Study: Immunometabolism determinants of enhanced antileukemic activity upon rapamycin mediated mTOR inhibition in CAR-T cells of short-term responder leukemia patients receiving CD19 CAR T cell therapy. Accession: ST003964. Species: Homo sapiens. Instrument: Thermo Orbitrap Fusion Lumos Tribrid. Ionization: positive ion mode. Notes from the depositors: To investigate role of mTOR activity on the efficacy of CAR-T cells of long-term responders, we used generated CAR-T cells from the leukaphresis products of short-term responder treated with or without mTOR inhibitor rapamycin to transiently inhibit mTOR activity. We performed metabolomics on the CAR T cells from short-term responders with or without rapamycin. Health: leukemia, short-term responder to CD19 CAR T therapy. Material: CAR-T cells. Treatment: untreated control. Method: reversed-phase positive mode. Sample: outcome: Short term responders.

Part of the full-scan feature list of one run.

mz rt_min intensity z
276.1805 16.48 5.9e5 -
850.2505 16.49 1.1e6 -
483.2940 16.49 7.6e5 -
579.4267 16.49 7.3e5 -
543.2781 16.49 7.1e5 -
403.2314 16.49 5.9e5 -
491.4456 16.49 5.8e5 -
171.1492 16.49 4.9e5 -
311.2220 16.50 6.5e5 -
191.1067 16.50 6.3e5 -
213.1485 16.50 6.0e5 -
467.2621 16.51 1.6e6 -
152.1070 16.51 9.4e5 -
337.2001 16.51 9.1e5 -
455.2633 16.51 8.0e5 -
214.2529 16.51 7.5e5 -
479.2627 16.51 7.2e5 -
430.2437 16.51 6.6e5 -
545.4547 16.51 6.1e5 -
112.0179 16.52 7.2e5 -
153.0546 16.52 6.1e5 -
456.2279 16.52 5.2e5 -
425.1785 16.52 4.7e5 -
484.4353 16.52 4.7e5 -
710.4903 16.53 1.1e6 -
432.2955 16.53 8.0e5 -
613.3193 16.53 6.3e5 -
571.2721 16.53 6.2e5 -
157.0859 16.53 5.9e5 -
243.1227 16.53 5.5e5 -
527.2829 16.54 8.2e5 -
852.2499 16.54 8.1e5 -
219.1381 16.54 7.7e5 -
302.1600 16.54 6.4e5 -
682.4590 16.55 1.7e6 1
283.1539 16.55 1.5e6 -
256.1544 16.55 8.4e5 -
235.1694 16.55 6.3e5 -
363.1781 16.55 6.2e5 -
221.1172 16.55 5.8e5 -
